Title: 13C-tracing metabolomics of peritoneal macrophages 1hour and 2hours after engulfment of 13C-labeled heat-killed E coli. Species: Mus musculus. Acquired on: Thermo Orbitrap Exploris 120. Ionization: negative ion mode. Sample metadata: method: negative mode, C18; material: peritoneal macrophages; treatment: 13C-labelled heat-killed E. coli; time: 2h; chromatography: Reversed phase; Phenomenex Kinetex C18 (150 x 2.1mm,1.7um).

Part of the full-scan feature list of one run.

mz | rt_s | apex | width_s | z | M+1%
389.286 | 171 | 1.3e5 | 3 | - | -
521.219 | 171 | 1.2e5 | 6 | - | -
91.816 | 171 | 1.2e5 | 4 | - | -
338.237 | 171 | 1.1e5 | 7 | - | -
790.538 | 171 | 9.5e4 | 3 | - | -
389.292 | 171 | 3.9e5 | 5 | - | -
97.328 | 171 | 1.5e5 | 5 | - | -
779.574 | 171 | 1.3e5 | 3 | - | -
353.031 | 171 | 1.1e5 | 3 | - | -
666.318 | 171 | 1.1e5 | 5 | - | -
564.250 | 171 | 9.2e4 | 3 | - | -
744.555 | 171 | 8.4e4 | 2 | - | -
700.529 | 171 | 5.0e5 | 47 | - | -
83.025 | 171 | 3.1e5 | 1 | - | -
820.564 | 171 | 2.0e5 | 3 | - | -
267.233 | 171 | 1.5e5 | 6 | - | -
781.572 | 171 | 1.4e5 | 2 | - | -
127.341 | 171 | 1.4e5 | 2 | - | -
727.548 | 171 | 1.3e5 | 20 | - | -
112.999 | 171 | 1.2e5 | 2 | - | -
240.077 | 171 | 1.0e5 | 2 | - | -
363.249 | 171 | 8.4e4 | 4 | - | -
365.252 | 172 | 5.5e5 | 4 | - | -
455.279 | 172 | 2.5e5 | 6 | - | -
661.376 | 172 | 1.5e5 | 10 | - | -
796.562 | 172 | 1.2e5 | 2 | - | -
91.816 | 172 | 1.2e5 | 2 | - | -
696.455 | 172 | 1.0e5 | 2 | - | -
469.293 | 172 | 7.9e4 | 1 | - | -
278.188 | 172 | 7.7e4 | 2 | - | -
523.341 | 172 | 1.2e5 | 4 | - | -
389.331 | 172 | 1.2e5 | 5 | - | -
647.466 | 172 | 1.2e5 | 2 | - | -
709.965 | 172 | 1.2e5 | 2 | - | -
820.499 | 172 | 1.1e5 | 4 | - | -
315.254 | 172 | 1.1e5 | 7 | - | -
268.059 | 172 | 1.1e5 | 5 | - | -
365.234 | 172 | 9.2e4 | 8 | - | -
850.470 | 172 | 7.6e4 | 2 | - | -
448.239 | 172 | 7.5e4 | 4 | - | -
123.902 | 172 | 4.3e5 | 27 | - | -
169.834 | 172 | 1.9e5 | 12 | - | -
127.341 | 172 | 1.4e5 | 2 | - | -
854.590 | 172 | 9.1e4 | 3 | - | -
423.145 | 172 | 8.6e4 | 3 | - | -
391.262 | 172 | 4.2e5 | 2 | - | -
281.129 | 172 | 1.2e5 | 2 | - | -
126.905 | 172 | 1.1e5 | 1 | - | -
711.479 | 172 | 9.7e4 | 3 | - | -
674.468 | 172 | 9.2e4 | 2 | - | -
737.557 | 173 | 3.1e5 | 2 | 1 | 34
735.550 | 173 | 1.4e5 | 3 | - | -
147.019 | 173 | 1.3e5 | 9 | - | -
753.610 | 173 | 1.2e5 | 2 | - | -
518.281 | 173 | 1.2e5 | 5 | - | -
845.632 | 173 | 1.2e5 | 7 | - | -
443.269 | 173 | 9.7e4 | 4 | - | -
284.268 | 173 | 9.4e4 | 3 | - | -
696.958 | 173 | 8.5e4 | 2 | - | -
850.647 | 173 | 1.1e5 | 11 | - | -
848.447 | 173 | 1.3e5 | 2 | - | -
194.906 | 173 | 1.3e5 | 7 | - | -
418.344 | 173 | 1.2e5 | 4 | - | -
736.552 | 173 | 1.1e5 | 2 | - | -
538.396 | 173 | 1.1e5 | 2 | - | -
551.363 | 173 | 9.6e4 | 5 | - | -
763.572 | 174 | 6.6e5 | 3 | 1 | 34
83.058 | 174 | 3.0e5 | 2 | - | -
488.270 | 174 | 2.4e5 | 6 | - | -
367.250 | 174 | 1.9e5 | 3 | - | -
134.891 | 174 | 1.8e5 | 6 | - | -
782.498 | 174 | 1.3e5 | 8 | - | -
366.252 | 174 | 1.0e5 | 3 | - | -
796.543 | 174 | 8.7e4 | 3 | - | -
761.564 | 174 | 3.0e5 | 3 | 1 | 53
698.471 | 174 | 1.2e5 | 1 | - | -
613.560 | 174 | 1.1e5 | 6 | - | -
847.444 | 174 | 1.7e5 | 2 | - | -
673.464 | 174 | 1.5e5 | 9 | - | -
710.468 | 174 | 1.2e5 | 2 | - | -
711.479 | 174 | 8.9e4 | 3 | - | -
766.582 | 174 | 8.7e4 | 2 | - | -
367.246 | 174 | 3.2e5 | 4 | - | -
617.483 | 174 | 1.4e5 | 9 | - | -
767.521 | 174 | 1.1e5 | 3 | - | -
423.145 | 174 | 1.1e5 | 6 | - | -
240.077 | 174 | 9.5e4 | 2 | - | -
700.484 | 174 | 9.5e4 | 5 | - | -
469.293 | 174 | 8.7e4 | 2 | - | -
365.293 | 174 | 8.1e4 | 5 | - | -
91.567 | 174 | 6.9e4 | 5 | - | -
465.318 | 175 | 1.9e5 | 2 | - | -
526.203 | 175 | 1.2e5 | 2 | - | -
91.816 | 175 | 1.2e5 | 4 | - | -
519.258 | 175 | 1.1e5 | 2 | - | -
199.007 | 175 | 9.1e4 | 3 | - | -
501.248 | 175 | 8.8e4 | 8 | - | -
160.937 | 175 | 1.7e5 | 5 | - | -
781.571 | 175 | 9.7e4 | 3 | - | -
682.591 | 175 | 8.9e4 | 2 | - | -
305.216 | 175 | 8.8e4 | 2 | - | -
575.248 | 175 | 8.7e4 | 5 | - | -
581.401 | 175 | 8.1e4 | 3 | - | -
371.138 | 175 | 8.0e4 | 4 | - | -
65.482 | 175 | 7.0e4 | 7 | - | -
849.644 | 175 | 2.4e5 | 6 | - | -
681.551 | 175 | 1.3e5 | 3 | - | -
112.999 | 175 | 1.3e5 | 10 | - | -
127.897 | 175 | 8.0e4 | 2 | - | -
854.592 | 175 | 7.5e4 | 3 | - | -
127.341 | 175 | 1.3e5 | 2 | - | -
97.328 | 175 | 1.3e5 | 3 | - | -
725.496 | 175 | 7.9e4 | 3 | - | -
282.283 | 176 | 3.8e5 | 2 | - | -
91.317 | 176 | 3.1e5 | 20 | - | -
283.287 | 176 | 1.4e5 | 2 | - | -
185.075 | 176 | 1.4e5 | 8 | - | -
649.518 | 176 | 1.3e5 | 13 | - | -
521.387 | 176 | 1.2e5 | 4 | - | -
699.981 | 176 | 1.1e5 | 2 | - | -
696.958 | 176 | 8.8e4 | 2 | - | -
379.082 | 176 | 7.9e4 | 3 | - | -
393.278 | 176 | 7.5e4 | 2 | - | -
614.585 | 176 | 2.0e5 | 2 | - | -
509.342 | 176 | 1.6e5 | 2 | - | -
366.222 | 176 | 1.3e5 | 12 | - | -
670.300 | 176 | 1.2e5 | 18 | - | -
820.563 | 176 | 1.2e5 | 4 | - | -
661.560 | 176 | 2.8e5 | 2 | 1 | 48
158.912 | 176 | 1.5e5 | 9 | - | -
448.187 | 176 | 1.3e5 | 6 | - | -
793.558 | 176 | 1.2e5 | 4 | - | -
796.562 | 176 | 1.2e5 | 3 | - | -
166.994 | 176 | 1.1e5 | 8 | - | -
869.611 | 176 | 9.3e4 | 4 | - | -
539.391 | 177 | 1.2e5 | 12 | - | -
723.497 | 177 | 7.5e4 | 2 | - | -
685.463 | 177 | 1.6e5 | 4 | - | -
523.341 | 177 | 1.5e5 | 10 | - | -
740.500 | 177 | 1.2e5 | 11 | - | -
396.296 | 177 | 9.4e4 | 6 | - | -
381.241 | 177 | 7.0e4 | 2 | - | -
518.281 | 177 | 6.7e4 | 2 | - | -
501.229 | 177 | 9.5e4 | 5 | - | -
573.323 | 177 | 8.2e4 | 3 | - | -
127.341 | 177 | 1.4e5 | 2 | - | -
611.329 | 177 | 1.4e5 | 4 | - | -
467.232 | 177 | 1.1e5 | 2 | - | -
311.981 | 177 | 9.3e4 | 4 | - | -
673.965 | 177 | 7.7e4 | 2 | - | -
160.868 | 178 | 1.9e5 | 1 | - | -
255.088 | 178 | 1.2e5 | 4 | - | -
337.018 | 178 | 9.1e4 | 2 | - | -
96.922 | 178 | 8.7e4 | 4 | - | -
840.568 | 178 | 8.3e4 | 3 | - | -
780.472 | 178 | 7.5e4 | 2 | - | -
762.585 | 178 | 7.1e4 | 3 | - | -
526.378 | 178 | 1.2e5 | 2 | - | -
118.016 | 178 | 1.0e5 | 2 | - | -
130.957 | 178 | 4.7e5 | 26 | - | -
573.485 | 178 | 4.2e5 | 7 | - | -
574.478 | 178 | 3.4e5 | 7 | - | -
709.463 | 178 | 1.2e5 | 3 | - | -
445.256 | 178 | 7.9e4 | 1 | - | -
734.497 | 178 | 7.7e4 | 2 | - | -
864.569 | 178 | 6.6e5 | 5 | 1 | 42
127.341 | 178 | 1.4e5 | 2 | - | -
699.497 | 178 | 8.0e4 | 4 | - | -
768.553 | 179 | 1.0e5 | 1 | - | -
871.691 | 179 | 1.0e5 | 2 | - | -
443.269 | 179 | 7.8e4 | 3 | - | -
762.529 | 179 | 7.8e4 | 3 | - | -
772.529 | 179 | 1.2e5 | 9 | - | -
682.547 | 179 | 9.5e4 | 6 | - | -
141.936 | 179 | 8.0e4 | 3 | - | -
515.362 | 179 | 7.5e4 | 3 | - | -
88.004 | 179 | 7.1e4 | 2 | - | -
158.871 | 179 | 2.8e5 | 30 | - | -
126.905 | 179 | 9.4e4 | 8 | - | -
799.549 | 179 | 1.7e5 | 2 | - | -
242.176 | 179 | 1.5e5 | 4 | - | -
575.482 | 179 | 1.3e5 | 6 | - | -
365.294 | 179 | 1.1e5 | 5 | - | -
687.478 | 179 | 1.0e5 | 4 | - | -
268.059 | 179 | 1.0e5 | 6 | - | -
753.588 | 179 | 9.3e4 | 3 | - | -
711.478 | 179 | 8.4e4 | 5 | - | -
710.467 | 179 | 8.3e4 | 3 | - | -
378.294 | 179 | 8.3e4 | 4 | - | -
153.871 | 179 | 7.6e4 | 2 | - | -
162.866 | 179 | 7.4e4 | 3 | - | -
365.284 | 180 | 2.5e5 | 24 | - | -
822.438 | 180 | 2.0e5 | 11 | - | -
147.019 | 180 | 1.3e5 | 6 | - | -
511.334 | 180 | 1.2e5 | 4 | - | -
547.422 | 180 | 1.2e5 | 12 | - | -
306.201 | 180 | 1.0e5 | 2 | - | -
127.841 | 180 | 7.2e4 | 2 | - | -
509.337 | 180 | 4.2e5 | 29 | - | -
178.067 | 180 | 1.3e5 | 8 | - | -
